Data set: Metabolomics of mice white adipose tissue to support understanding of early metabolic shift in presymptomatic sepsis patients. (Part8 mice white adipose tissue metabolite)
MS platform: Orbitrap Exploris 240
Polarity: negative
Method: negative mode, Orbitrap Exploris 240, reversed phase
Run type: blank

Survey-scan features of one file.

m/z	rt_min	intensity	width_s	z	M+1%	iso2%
203.844	4.45	4.8e4	69	-	-	-
145.941	4.47	5.2e4	12	-	-	-
191.020	4.50	4.2e4	25	-	-	-
247.962	4.52	9.2e4	3	-	-	-
229.902	4.52	8.5e4	3	-	-	-
103.040	4.52	6.6e4	4	-	-	-
216.871	4.52	3.3e4	11	-	-	-
193.944	4.52	2.7e4	4	-	-	-
453.786	4.56	8.3e4	85	-	-	-
484.790	4.58	4.6e4	45	-	-	-
145.941	4.58	4.3e4	4	-	-	-
98.907	4.58	4.2e4	14	-	-	-
87.009	4.61	2.8e4	70	-	-	-
227.901	4.68	2.6e4	12	-	-	-
119.907	4.69	4.5e4	9	-	-	-
216.870	4.69	3.5e4	12	-	-	-
240.872	4.73	6.4e4	85	-	-	-
275.880	4.75	6.0e4	79	-	-	-
404.846	4.75	3.3e4	22	-	-	-
138.860	4.75	2.8e4	13	-	-	-
328.828	4.76	6.1e4	19	-	-	-
204.897	4.76	2.6e4	4	-	-	-
285.909	4.77	3.6e4	79	-	-	-
137.036	4.79	3.9e4	16	-	-	-
255.861	4.83	3.4e4	26	-	-	-
242.887	4.85	9.1e4	85	-	-	-
235.944	4.85	8.4e4	5	-	-	-
225.915	4.85	7.1e4	4	-	-	-
253.955	4.85	4.5e4	4	-	-	-
281.950	4.85	3.8e4	3	-	-	-
218.868	4.85	2.5e4	9	-	-	-
267.848	4.87	4.2e4	74	-	-	-
216.871	4.89	3.6e4	44	-	-	-
217.871	4.89	3.1e4	16	-	-	-
227.879	4.89	2.6e4	27	-	-	-
228.846	4.91	9.2e4	55	-	-	-
119.908	4.91	6.1e4	8	-	-	-
197.808	4.92	1.1e5	72	-	-	-
171.879	4.92	6.1e4	87	-	-	-
229.902	4.96	4.4e4	21	-	-	-
